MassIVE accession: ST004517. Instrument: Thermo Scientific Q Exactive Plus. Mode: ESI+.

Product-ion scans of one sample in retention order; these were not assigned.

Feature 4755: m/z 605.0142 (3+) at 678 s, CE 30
Ion m/z	Relative intensity
131.070	87
133.086	999
134.089	51
146.094	115
149.023	183
155.099	119
164.104	49
168.107	71
175.097	60
177.112	585
178.115	40
193.050	368
199.125	198
199.627	39
207.638	52
221.139	323
229.652	86
237.076	763
238.079	74
243.152	146
251.665	65
265.164	85
273.678	47
281.102	116
283.175	67
309.191	39
325.128	47
327.202	39

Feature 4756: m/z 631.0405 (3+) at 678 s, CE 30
Ion m/z	Relative intensity
131.070	30
133.086	442
146.094	30
149.023	234
155.099	40
177.112	212
193.050	612
194.053	56
199.125	60
221.138	109
229.652	60
237.076	999
238.079	110
243.151	38
251.665	43
273.678	37
281.102	97
325.128	52
369.155	47
619.362	30
625.366	86
625.701	59
631.042	89
810.998	47
811.496	41
819.511	136
820.013	86
820.515	37

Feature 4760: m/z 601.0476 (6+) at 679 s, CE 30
Ion m/z	Relative intensity
251.665	549
265.164	999
270.840	262
273.677	347
281.102	828
283.175	615
295.691	278
309.191	348
325.128	594
327.201	485
353.217	382
369.155	273
371.228	310
540.309	264
545.984	922
546.320	470
560.661	316
560.995	255
595.210	306
595.370	279
596.015	749
596.344	329
598.041	253
598.210	289
679.411	244
775.484	374
775.985	246
782.469	327

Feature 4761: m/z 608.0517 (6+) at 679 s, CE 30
Ion m/z	Relative intensity
251.665	579
265.165	999
270.840	426
273.678	454
283.175	731
285.515	385
291.166	375
292.173	366
295.691	318
300.192	280
309.192	508
327.202	468
339.718	277
353.217	578
371.228	327
415.254	288
513.249	470
573.269	410
602.543	464
602.712	585
602.878	427
605.385	426
605.548	499
605.713	438
679.417	323
696.439	316
723.441	369
767.468	280

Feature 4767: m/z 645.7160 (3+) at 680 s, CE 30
Ion m/z	Relative intensity
133.086	461
146.094	37
149.023	236
155.099	43
177.112	243
180.102	51
193.050	584
194.053	56
199.125	57
207.639	32
221.139	125
229.652	51
237.076	999
238.079	105
243.152	46
251.665	47
265.165	32
273.677	34
281.102	127
325.128	52
369.155	49
640.041	73
640.376	58
640.713	32
645.718	100
841.524	137
842.026	83
842.528	36

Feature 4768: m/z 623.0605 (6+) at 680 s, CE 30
Ion m/z	Relative intensity
265.165	938
270.840	320
273.678	498
283.174	502
295.691	240
300.190	257
309.191	469
327.201	496
339.718	262
353.217	392
371.228	251
397.243	253
415.255	230
617.056	369
617.222	472
617.388	790
617.553	601
617.716	389
620.059	648
620.225	999
620.389	737
620.552	326
623.059	282
635.388	270
679.417	263
696.436	297
705.439	333
740.461	277

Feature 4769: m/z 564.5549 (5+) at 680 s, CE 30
Ion m/z	Relative intensity
199.125	549
205.107	201
207.639	115
221.139	999
221.639	145
229.652	197
237.076	282
243.152	342
243.651	177
251.664	146
265.165	203
265.662	121
283.175	176
287.676	108
309.191	112
344.549	165
353.217	119
547.335	114
560.953	182
561.151	298
561.353	203
561.553	147
635.395	129
679.417	142
700.936	120
701.186	165
701.438	118
723.442	117

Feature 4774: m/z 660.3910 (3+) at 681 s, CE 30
Ion m/z	Relative intensity
146.094	32
149.023	200
155.099	45
177.112	240
193.050	558
194.053	48
199.125	64
221.139	118
229.652	43
237.076	999
238.079	106
243.152	42
251.665	50
265.165	34
273.678	35
281.102	117
325.128	56
369.154	44
648.714	32
654.717	89
655.051	61
655.385	36
660.395	163
855.026	33
855.523	35
863.538	121
864.039	92
864.540	41

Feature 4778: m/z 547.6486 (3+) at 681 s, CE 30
Ion m/z	Relative intensity
117.091	60
124.081	161
131.070	103
133.086	999
134.089	70
146.094	152
149.024	131
154.062	44
155.099	105
168.107	70
175.096	59
176.076	70
177.112	505
190.119	55
193.050	231
198.089	51
199.125	124
221.138	226
221.639	43
237.076	120
243.152	91
243.653	46
265.165	57
281.102	144
283.175	56
325.129	122
327.202	44
369.153	59

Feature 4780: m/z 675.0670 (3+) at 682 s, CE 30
Ion m/z	Relative intensity
146.094	36
149.023	207
155.099	39
177.112	234
193.050	605
194.053	50
199.125	58
207.639	31
221.139	120
229.652	55
237.076	999
238.079	106
243.152	56
251.665	57
273.678	44
281.102	114
283.175	30
325.129	60
369.155	55
663.389	39
669.393	114
669.727	84
670.059	42
675.067	204
877.035	35
885.551	124
886.052	75
886.551	39

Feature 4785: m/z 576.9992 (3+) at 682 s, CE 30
Ion m/z	Relative intensity
124.081	184
131.070	97
133.086	999
134.089	64
146.094	124
149.023	173
154.062	35
155.099	117
168.107	66
175.096	61
176.075	57
177.112	526
178.115	37
190.120	51
193.050	229
198.089	50
199.125	151
221.139	238
229.652	40
237.076	190
243.152	82
251.665	34
265.165	72
281.102	194
283.175	66
325.129	129
369.155	61
413.179	36

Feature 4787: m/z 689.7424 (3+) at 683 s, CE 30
Ion m/z	Relative intensity
146.094	34
149.023	203
155.099	35
177.112	253
193.049	559
194.053	46
199.125	65
207.638	32
221.138	118
229.652	54
237.076	999
238.079	90
243.151	50
251.665	61
265.165	38
273.678	43
281.102	119
325.128	62
369.155	52
678.066	44
678.399	40
684.068	102
684.402	75
684.736	40
689.744	237
907.564	134
908.064	82
908.566	44

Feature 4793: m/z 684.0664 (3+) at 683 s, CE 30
Ion m/z	Relative intensity
146.094	70
149.023	211
155.099	61
168.107	47
175.096	54
176.076	41
177.112	396
190.119	36
193.050	515
194.053	46
199.125	121
199.627	34
207.639	44
221.139	244
221.640	33
229.652	90
237.076	999
238.079	105
243.152	86
251.664	60
265.164	59
273.678	45
281.102	190
283.174	51
325.129	106
369.155	67
907.563	75
908.069	67

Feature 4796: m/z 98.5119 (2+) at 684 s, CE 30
Ion m/z	Relative intensity
50.115	57
51.540	60
53.039	107
55.055	115
57.935	113
64.282	60
64.424	54
67.795	630
70.066	86
71.050	62
72.938	160
79.054	440
81.070	999
82.643	58
87.004	207
88.004	70
97.009	54
113.964	184
131.974	121
188.607	67

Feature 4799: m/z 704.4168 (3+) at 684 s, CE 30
Ion m/z	Relative intensity
146.094	42
149.023	199
155.099	49
175.097	36
177.112	286
193.050	496
194.053	46
199.125	67
207.639	40
221.139	127
229.652	49
237.076	999
238.079	99
243.152	47
251.665	45
265.165	40
273.678	44
281.102	186
325.129	94
369.155	56
693.071	39
698.744	97
699.077	102
699.412	48
704.420	300
929.577	103
930.078	76
930.578	42

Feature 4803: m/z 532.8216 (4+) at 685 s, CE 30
Ion m/z	Relative intensity
149.023	349
155.099	131
168.107	88
176.076	149
177.112	647
193.049	860
194.053	109
199.125	229
221.139	385
229.652	69
237.076	999
238.079	140
243.152	104
265.165	96
281.102	380
283.175	78
295.146	69
325.128	272
327.203	65
339.671	78
369.155	211
413.180	97
413.726	69
510.784	133
524.781	132
704.421	85
704.752	85
705.083	87

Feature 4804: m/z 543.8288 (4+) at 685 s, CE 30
Ion m/z	Relative intensity
155.099	77
168.107	48
175.097	45
177.112	395
193.050	686
194.053	78
199.125	118
207.638	41
221.138	199
221.640	37
229.651	54
237.076	999
238.079	133
243.151	81
251.664	56
265.164	48
273.678	39
281.102	83
283.174	43
325.129	60
369.154	48
713.419	40
713.752	43
719.094	78
719.429	114
719.764	75
951.595	38
952.087	38

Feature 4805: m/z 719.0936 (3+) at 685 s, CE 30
Ion m/z	Relative intensity
149.023	216
155.099	40
175.097	38
177.112	238
193.050	529
194.053	54
199.125	58
221.139	110
229.652	54
237.076	999
238.079	136
243.152	48
251.665	47
265.165	35
281.102	214
283.175	35
325.129	92
369.155	74
413.180	31
707.415	32
707.748	43
713.419	82
713.753	115
714.088	56
719.093	262
951.589	94
952.092	114
952.591	38

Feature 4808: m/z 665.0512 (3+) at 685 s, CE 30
Ion m/z	Relative intensity
146.094	60
149.023	320
155.099	43
168.107	46
175.096	62
176.076	61
177.112	355
193.049	697
194.053	66
198.088	44
199.125	84
221.138	165
229.652	42
237.076	999
238.079	99
243.151	69
251.054	87
251.666	39
265.164	41
281.102	264
282.105	44
283.175	41
295.082	41
325.128	189
369.154	106
653.370	46
665.053	157
870.522	59

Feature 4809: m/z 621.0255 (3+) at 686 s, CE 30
Ion m/z	Relative intensity
131.070	107
133.086	999
134.089	61
146.094	110
149.023	223
154.063	53
155.099	87
164.104	45
168.107	72
175.096	74
176.076	75
177.112	475
178.115	42
193.050	348
198.089	62
199.125	144
221.139	243
237.076	288
243.152	77
265.165	56
281.102	293
283.175	59
325.128	201
369.154	105
413.180	51
615.351	71
615.684	46
621.026	60

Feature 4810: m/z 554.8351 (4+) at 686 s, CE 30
Ion m/z	Relative intensity
155.099	80
168.107	48
175.096	47
176.075	58
177.112	385
193.049	749
194.053	86
199.125	117
221.139	187
229.652	59
237.076	999
238.079	138
243.152	74
251.665	68
265.164	60
273.678	37
281.102	204
283.174	48
325.129	135
361.685	38
369.155	89
413.180	63
532.797	41
546.793	61
649.740	35
733.768	51
734.103	93
734.439	65

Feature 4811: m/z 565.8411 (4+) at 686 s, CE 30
Ion m/z	Relative intensity
168.107	46
175.096	44
176.075	49
177.112	426
193.049	867
194.053	95
199.125	133
199.627	32
207.639	37
221.139	210
221.641	34
229.652	68
237.076	999
238.079	138
243.152	93
251.665	64
265.165	60
273.678	34
281.102	126
283.175	40
325.128	77
369.155	65
561.833	34
743.434	33
748.445	71
748.779	124
749.113	44
749.449	42

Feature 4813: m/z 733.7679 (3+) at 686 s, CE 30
Ion m/z	Relative intensity
155.099	35
175.097	39
177.112	297
193.049	550
194.053	48
199.125	83
221.139	130
229.652	64
237.076	999
238.079	105
243.151	51
251.665	65
265.164	37
273.678	44
281.102	292
282.106	40
325.129	179
369.155	91
413.182	40
722.090	37
722.427	48
728.094	167
728.429	108
728.764	106
733.770	416
973.603	92
974.107	66
974.605	40

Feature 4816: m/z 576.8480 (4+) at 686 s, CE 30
Ion m/z	Relative intensity
168.107	51
175.096	40
176.075	62
177.112	391
193.049	805
194.053	98
199.125	121
221.138	218
229.652	46
237.076	999
238.079	134
243.152	69
251.665	56
265.164	62
281.102	223
283.174	40
325.128	148
369.154	97
405.708	39
413.180	55
572.844	77
573.091	37
679.419	40
684.429	41
684.769	44
763.121	56
763.456	118
763.789	65

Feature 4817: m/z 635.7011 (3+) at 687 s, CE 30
Ion m/z	Relative intensity
131.070	104
133.086	999
134.089	62
146.094	89
149.023	201
155.099	67
168.107	82
175.096	83
176.075	127
177.112	525
190.120	59
193.049	381
198.089	76
199.125	189
221.138	240
237.076	286
243.152	85
251.664	52
265.165	61
281.102	334
282.105	59
283.175	71
325.128	216
326.131	54
369.154	122
630.026	70
630.359	97
635.702	67

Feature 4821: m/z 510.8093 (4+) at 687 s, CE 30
Ion m/z	Relative intensity
146.094	123
149.023	471
154.063	114
175.096	117
176.075	387
177.112	918
193.049	999
198.089	256
199.125	277
220.102	111
221.138	449
237.076	394
243.153	154
265.071	200
281.102	730
309.097	435
317.160	141
325.128	501
369.154	380
378.880	112
413.181	202
413.724	236
435.738	333
457.753	115
475.307	114
502.292	114
696.442	178
740.466	125

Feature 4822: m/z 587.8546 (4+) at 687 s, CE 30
Ion m/z	Relative intensity
168.107	46
175.096	42
177.112	390
193.049	690
194.053	71
199.125	141
221.139	196
229.652	55
237.076	999
238.079	128
243.151	97
251.665	55
265.164	59
273.678	41
281.102	141
283.175	43
325.128	73
369.154	51
583.599	60
583.850	106
584.101	49
693.766	46
694.097	37
699.109	40
699.439	45
777.799	54
778.129	92
778.460	54

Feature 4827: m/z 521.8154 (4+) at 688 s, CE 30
Ion m/z	Relative intensity
146.094	182
149.024	341
154.063	153
155.099	179
168.107	110
175.096	138
176.075	439
177.112	999
193.050	814
198.089	224
199.126	241
220.102	100
221.139	489
229.652	98
237.076	545
243.152	220
251.665	128
265.165	131
281.102	771
282.105	155
325.128	609
326.131	103
361.188	118
369.154	352
413.179	194
437.582	125
457.208	125
513.304	107

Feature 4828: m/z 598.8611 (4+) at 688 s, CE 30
Ion m/z	Relative intensity
168.107	45
176.076	61
177.112	437
193.050	719
194.053	72
199.125	145
207.639	41
221.139	249
229.652	66
237.076	999
238.079	137
243.152	70
251.665	61
265.165	55
281.102	237
283.175	51
325.129	141
369.155	100
413.181	51
449.736	43
590.825	58
594.606	71
594.857	128
595.107	96
714.118	52
792.473	54
792.806	69
793.139	46

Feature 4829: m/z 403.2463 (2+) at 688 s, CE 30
Ion m/z	Relative intensity
83.086	46
84.081	35
89.060	23
108.081	91
110.036	63
126.091	78
148.112	170
150.091	42
162.112	26
165.139	25
168.102	317
180.102	999
181.106	81
192.101	21
209.129	68
293.186	177
294.188	29
305.186	125
306.190	29
343.201	68
385.310	30
388.223	143
389.225	22
403.245	25
513.307	143
514.308	43
